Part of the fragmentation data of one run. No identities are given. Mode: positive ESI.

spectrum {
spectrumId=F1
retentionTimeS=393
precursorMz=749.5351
mass/charge	Relative
108.0804	35
117.0868	79
137.1022	45
166.1237	47
175.1308	100
233.1744	51
235.1628	25
283.2583	71
284.2623	33
563.3787	28
}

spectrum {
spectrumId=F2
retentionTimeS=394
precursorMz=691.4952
mass/charge	Relative
99.0745	38
108.0802	32
117.0857	100
137.1031	37
157.1192	23
166.1260	33
175.1301	82
233.1725	43
291.2137	29
563.3809	29
}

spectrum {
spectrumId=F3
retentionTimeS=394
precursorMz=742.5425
mass/charge	Relative
101.0926	19
108.0810	33
117.0860	100
137.1014	29
157.1166	24
166.1253	41
175.1323	69
233.1729	71
283.2639	17
291.2136	22
}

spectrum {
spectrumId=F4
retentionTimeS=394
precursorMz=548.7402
mass/charge	Relative
87.0363	34
99.0740	20
108.0826	58
117.0853	100
137.1004	26
166.1238	33
173.1099	20
175.1275	58
337.1043	24
534.4907	20
}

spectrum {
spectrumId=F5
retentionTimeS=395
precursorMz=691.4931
mass/charge	Relative
108.0803	59
117.0860	100
137.1026	53
157.1185	51
166.1240	78
175.1299	91
195.1464	40
215.1500	69
291.2143	37
687.7966	44
}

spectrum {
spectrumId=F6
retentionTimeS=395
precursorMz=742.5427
mass/charge	Relative
99.0747	18
101.0899	15
108.0806	35
117.0860	100
137.1026	25
157.1176	16
166.1220	16
175.1300	64
233.1709	46
291.2156	16
}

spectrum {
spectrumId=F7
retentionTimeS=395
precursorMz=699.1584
mass/charge	Relative
108.0800	47
117.0877	100
175.1328	52
233.1723	89
244.1633	51
247.8258	57
273.1847	52
409.2640	51
696.4641	58
696.8017	56
}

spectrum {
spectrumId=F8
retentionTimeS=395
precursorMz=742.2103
mass/charge	Relative
99.0746	43
101.0916	35
108.0810	40
115.0707	32
117.0859	68
137.1025	29
166.1229	48
175.1306	100
233.1713	62
291.2142	29
}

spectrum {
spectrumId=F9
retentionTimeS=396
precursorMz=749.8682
mass/charge	Relative
101.0899	50
108.0798	69
117.0856	86
137.1026	78
166.1241	56
175.1303	100
195.1443	49
233.1745	60
283.2638	69
505.3296	50
}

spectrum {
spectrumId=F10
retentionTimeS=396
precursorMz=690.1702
mass/charge	Relative
108.0825	44
117.0867	100
137.1015	38
175.1297	47
195.1482	38
215.1497	49
233.1742	46
686.8028	37
687.1341	34
687.4742	34
}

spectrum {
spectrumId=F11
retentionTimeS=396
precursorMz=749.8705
mass/charge	Relative
108.0801	44
115.0720	39
117.0864	100
137.1042	41
157.1181	48
166.1249	55
175.1310	55
224.1643	34
233.1746	55
283.2652	48
}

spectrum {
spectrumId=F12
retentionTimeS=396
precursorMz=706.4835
mass/charge	Relative
117.0861	8
157.1211	9
166.1227	12
175.1284	15
195.1451	7
233.1741	13
365.1347	100
366.1387	13
367.1353	7
706.4836	56
}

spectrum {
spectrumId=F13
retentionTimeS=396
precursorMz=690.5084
mass/charge	Relative
108.0806	39
117.0862	100
137.1030	32
166.1238	33
175.1298	50
186.1182	26
195.1472	31
215.1449	31
233.1705	48
686.7960	28
}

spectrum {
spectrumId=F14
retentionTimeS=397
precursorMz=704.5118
mass/charge	Relative
101.0898	5
117.0884	10
175.1295	12
233.1729	6
283.2628	8
349.2498	5
365.1359	100
366.1407	13
701.4938	6
702.5034	8
}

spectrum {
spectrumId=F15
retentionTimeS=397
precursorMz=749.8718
mass/charge	Relative
108.0802	50
115.0701	54
117.0856	100
137.1028	65
166.1263	56
175.1287	70
195.1464	49
215.1466	44
233.1727	63
283.2599	51
}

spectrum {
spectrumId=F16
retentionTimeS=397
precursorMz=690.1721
mass/charge	Relative
99.0754	40
108.0797	89
115.0722	48
117.0872	100
137.1028	69
166.1259	45
175.1287	59
195.1467	42
215.1462	42
233.1706	48
}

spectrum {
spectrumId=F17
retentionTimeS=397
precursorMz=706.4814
mass/charge	Relative
108.0790	5
115.0706	6
117.0878	15
137.0998	8
175.1322	6
195.1454	5
233.1735	9
365.1365	100
366.1375	18
706.4830	48
}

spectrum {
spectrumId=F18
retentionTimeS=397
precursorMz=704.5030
mass/charge	Relative
108.0801	9
117.0870	9
137.1032	11
157.1218	6
175.1299	14
233.1762	6
291.2144	7
349.2372	7
365.1346	100
704.5101	7
}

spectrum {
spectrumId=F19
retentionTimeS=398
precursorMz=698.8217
mass/charge	Relative
117.0860	100
175.1297	63
186.1222	79
215.1438	49
233.1730	60
247.8262	59
267.1739	62
273.1862	59
447.2928	72
467.3116	62
}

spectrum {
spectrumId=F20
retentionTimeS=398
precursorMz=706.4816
mass/charge	Relative
101.0908	7
137.1021	12
175.1299	31
215.1398	8
233.1738	25
325.8924	7
365.1348	87
366.1416	25
380.2532	8
706.4791	100
}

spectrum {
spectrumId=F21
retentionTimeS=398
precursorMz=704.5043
mass/charge	Relative
108.0784	7
117.0866	19
166.1246	10
175.1315	20
204.1510	8
233.1741	13
283.2617	9
365.1366	100
366.1374	7
701.4962	8
}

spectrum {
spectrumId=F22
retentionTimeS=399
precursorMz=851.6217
mass/charge	Relative
99.0731	20
117.0846	34
166.1249	21
175.1295	61
195.1460	24
204.1511	32
233.1720	100
262.1949	43
291.2167	34
349.2594	22
}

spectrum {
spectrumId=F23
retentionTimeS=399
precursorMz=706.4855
mass/charge	Relative
101.0939	9
117.0868	15
157.1167	8
175.1299	16
186.1221	10
233.1741	13
283.2581	8
365.1343	100
366.1377	17
706.4828	72
}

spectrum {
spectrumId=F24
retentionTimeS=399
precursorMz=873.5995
mass/charge	Relative
117.0836	7
175.1325	5
274.9773	4
309.2832	6
822.5616	5
870.6949	9
871.1367	8
871.6368	5
871.6982	4
873.6033	100
}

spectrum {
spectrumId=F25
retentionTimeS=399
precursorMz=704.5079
mass/charge	Relative
108.0814	14
117.0865	17
137.1049	11
175.1331	13
233.1706	19
267.1739	11
291.2112	11
365.1349	100
366.1375	17
415.2420	12
}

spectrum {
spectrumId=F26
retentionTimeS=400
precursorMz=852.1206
mass/charge	Relative
99.0741	42
108.0797	31
115.0706	29
117.0850	89
157.1183	31
166.1232	26
175.1301	100
233.1725	92
262.1938	47
291.2164	71
}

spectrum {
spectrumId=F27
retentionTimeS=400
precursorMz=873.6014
mass/charge	Relative
117.0884	6
157.1034	5
244.1685	4
360.2483	4
389.2503	4
679.4640	4
737.5129	4
871.1303	9
871.6320	15
873.6050	100
}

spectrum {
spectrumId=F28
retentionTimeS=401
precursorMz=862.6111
mass/charge	Relative
117.0865	53
175.1304	62
215.1430	59
233.1729	83
244.1641	55
273.1850	100
331.2319	53
447.2940	57
858.5760	63
859.0814	83
}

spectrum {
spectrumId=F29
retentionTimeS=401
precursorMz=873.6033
mass/charge	Relative
186.1227	4
233.1715	3
309.2721	3
621.4189	4
679.4650	4
737.4996	3
871.1246	7
871.6279	5
871.6641	5
873.6022	100
}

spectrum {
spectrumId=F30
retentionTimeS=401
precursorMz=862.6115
mass/charge	Relative
117.0857	74
175.1286	63
186.1219	58
215.1426	72
233.1733	53
244.1645	84
273.1895	100
302.2063	59
447.2949	53
859.0840	51
}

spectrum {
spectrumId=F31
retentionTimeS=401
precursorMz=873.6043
mass/charge	Relative
117.0873	3
215.1427	3
244.1672	2
273.1843	2
505.3277	2
621.4166	3
737.4952	2
871.1252	4
871.6367	7
873.6024	100
}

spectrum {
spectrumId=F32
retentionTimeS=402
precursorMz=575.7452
mass/charge	Relative
108.0809	100
117.0865	34
137.1021	25
166.1222	35
195.1480	25
195.8036	20
215.1484	35
244.1613	24
412.3653	20
447.2795	17
}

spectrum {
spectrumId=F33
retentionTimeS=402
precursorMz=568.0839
mass/charge	Relative
108.0797	100
115.0693	31
117.0853	67
137.1030	37
166.1232	51
175.1301	39
176.1363	27
233.1707	23
282.2765	22
411.3610	68
}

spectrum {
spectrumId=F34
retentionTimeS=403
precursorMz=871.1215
mass/charge	Relative
175.1317	66
186.1241	65
215.1454	48
389.2531	45
563.3776	42
621.4184	39
738.5004	34
795.5328	37
867.7210	35
871.1238	100
}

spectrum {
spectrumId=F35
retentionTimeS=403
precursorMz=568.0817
mass/charge	Relative
87.0369	25
108.0814	29
117.0861	82
137.1015	27
166.1250	25
175.1295	53
195.1483	10
233.1713	15
411.3627	100
412.3688	22
}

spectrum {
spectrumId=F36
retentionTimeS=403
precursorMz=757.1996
mass/charge	Relative
175.1325	64
186.1253	68
306.2068	52
438.2843	82
467.3043	67
467.8160	52
496.3344	100
505.3350	66
554.3710	61
755.6029	70
}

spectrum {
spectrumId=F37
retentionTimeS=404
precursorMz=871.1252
mass/charge	Relative
175.1287	85
186.1232	42
273.1857	55
331.2266	40
447.2908	99
503.3162	38
863.1035	37
868.6371	41
869.6071	57
871.1313	100
}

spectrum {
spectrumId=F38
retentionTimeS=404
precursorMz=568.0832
mass/charge	Relative
87.0374	22
101.0914	21
108.0804	99
117.0856	100
137.1026	71
166.1258	29
175.1300	58
195.1495	18
233.1750	34
411.3631	72
}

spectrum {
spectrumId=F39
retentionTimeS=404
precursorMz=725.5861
mass/charge	Relative
117.0804	6
233.1758	4
495.2549	6
551.3256	4
607.3934	9
608.3947	6
663.4600	10
717.4709	4
723.5759	20
725.5866	100
}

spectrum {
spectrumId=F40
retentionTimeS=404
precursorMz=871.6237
mass/charge	Relative
101.0877	30
117.0857	32
175.1289	23
233.1739	22
418.2893	29
505.3334	21
621.4099	28
737.4989	23
869.6437	29
871.6180	100
}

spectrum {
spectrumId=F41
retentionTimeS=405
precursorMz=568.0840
mass/charge	Relative
87.0361	23
99.0769	23
108.0798	100
117.0866	50
137.1019	31
166.1290	19
175.1312	61
233.1710	30
291.2133	15
411.3663	38
}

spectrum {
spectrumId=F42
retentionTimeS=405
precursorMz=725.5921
mass/charge	Relative
87.0383	5
117.0841	9
233.1719	6
273.1843	5
551.3303	6
607.3911	6
608.3933	8
663.4601	13
723.5785	20
725.5856	100
}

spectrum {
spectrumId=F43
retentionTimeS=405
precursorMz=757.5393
mass/charge	Relative
117.0868	100
175.1271	55
380.2431	57
409.2644	79
438.2849	60
447.2908	44
467.3077	65
496.8256	54
525.3537	43
679.4656	45
}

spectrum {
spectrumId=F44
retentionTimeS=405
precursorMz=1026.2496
mass/charge	Relative
99.0727	31
115.0696	44
117.0861	43
166.1251	52
175.1285	100
204.1542	27
233.1731	61
262.1974	30
291.2156	81
349.2586	34
}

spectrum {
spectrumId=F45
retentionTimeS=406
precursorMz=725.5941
mass/charge	Relative
108.0826	8
117.0845	8
175.1303	8
607.3838	7
608.3954	5
663.4514	18
664.4598	8
685.4410	6
723.5757	12
725.5886	100
}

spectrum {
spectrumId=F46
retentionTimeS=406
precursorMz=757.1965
mass/charge	Relative
117.0859	100
157.1195	93
175.1289	100
215.1422	86
233.1714	85
267.1725	61
438.7928	72
496.3251	63
525.3475	61
583.3919	62
}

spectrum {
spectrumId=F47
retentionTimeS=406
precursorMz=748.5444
mass/charge	Relative
108.0794	40
115.0703	40
117.0860	79
137.1030	95
166.1244	58
175.1281	100
195.1461	41
215.1440	90
283.2641	41
447.2925	40
}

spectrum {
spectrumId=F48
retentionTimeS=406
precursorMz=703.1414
mass/charge	Relative
99.0751	34
108.0795	28
115.0722	23
117.0869	70
157.1158	23
175.1296	47
186.1220	23
233.1736	26
283.2645	44
365.1345	100
}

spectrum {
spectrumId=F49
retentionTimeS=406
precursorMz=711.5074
mass/charge	Relative
101.0901	29
108.0794	24
117.0860	22
166.1266	30
175.1290	100
195.1487	25
291.2164	26
365.1351	56
366.1388	86
505.3360	26
}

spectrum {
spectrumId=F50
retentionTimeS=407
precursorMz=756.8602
mass/charge	Relative
117.0842	100
175.1324	72
186.1212	53
233.1716	61
247.8277	51
267.1746	63
409.2658	86
438.2873	92
496.3294	56
525.3557	53
}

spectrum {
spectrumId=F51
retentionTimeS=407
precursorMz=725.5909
mass/charge	Relative
101.0872	5
108.0781	5
117.0845	7
137.1015	6
175.1282	8
607.3912	9
608.3942	7
663.4520	12
723.5826	5
725.5900	100
}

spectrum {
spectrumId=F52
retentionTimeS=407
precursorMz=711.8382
mass/charge	Relative
117.0861	60
166.1244	39
175.1273	59
227.1979	41
233.1725	69
291.2112	34
365.1353	57
366.1420	100
708.5884	56
710.1391	49
}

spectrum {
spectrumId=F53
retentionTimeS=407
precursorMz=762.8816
mass/charge	Relative
108.0805	33
115.0700	32
117.0854	100
137.1036	45
166.1275	29
175.1288	37
233.1717	40
283.2609	36
284.2662	24
325.2183	27
}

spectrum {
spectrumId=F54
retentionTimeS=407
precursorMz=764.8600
mass/charge	Relative
99.0745	14
117.0881	52
137.1043	14
166.1255	17
175.1318	44
233.1755	33
234.1762	22
283.2616	23
762.8687	15
764.8645	100
}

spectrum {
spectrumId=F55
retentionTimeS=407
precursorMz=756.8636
mass/charge	Relative
101.0892	72
117.0855	100
186.1210	88
215.1455	45
305.8730	61
438.2854	69
447.2887	60
467.3067	49
496.3334	94
753.6135	60
}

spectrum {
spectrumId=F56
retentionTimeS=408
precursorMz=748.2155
mass/charge	Relative
99.0736	57
108.0806	84
117.0853	100
137.1026	68
157.1187	40
166.1237	61
175.1294	88
195.1478	63
215.1453	36
233.1718	48
}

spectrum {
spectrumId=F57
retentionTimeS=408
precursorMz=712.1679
mass/charge	Relative
99.0752	65
108.0798	60
117.0868	63
166.1272	51
233.1680	55
365.1384	100
505.3291	46
679.4653	63
710.1339	71
710.4636	64
}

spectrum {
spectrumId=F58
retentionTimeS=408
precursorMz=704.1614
mass/charge	Relative
101.0904	15
108.0808	13
117.0862	28
137.1031	11
175.1294	18
232.1137	11
233.1721	27
283.2632	23
365.1360	100
366.1397	10
}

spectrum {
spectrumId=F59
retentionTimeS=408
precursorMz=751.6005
mass/charge	Relative
108.0813	77
117.0866	87
137.1019	68
166.1240	62
175.1302	100
186.1196	48
215.1447	66
233.1720	66
273.1868	44
751.6058	81
}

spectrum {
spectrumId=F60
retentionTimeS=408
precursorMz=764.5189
mass/charge	Relative
99.0752	15
108.0819	17
115.0702	10
117.0857	40
166.1230	12
175.1300	31
233.1738	20
283.2622	14
291.2149	15
764.5261	100
}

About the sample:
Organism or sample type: Homo sapiens
Mass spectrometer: maXis
Material: skin
Clinical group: healthy
Data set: DrugMetabolism
Accession: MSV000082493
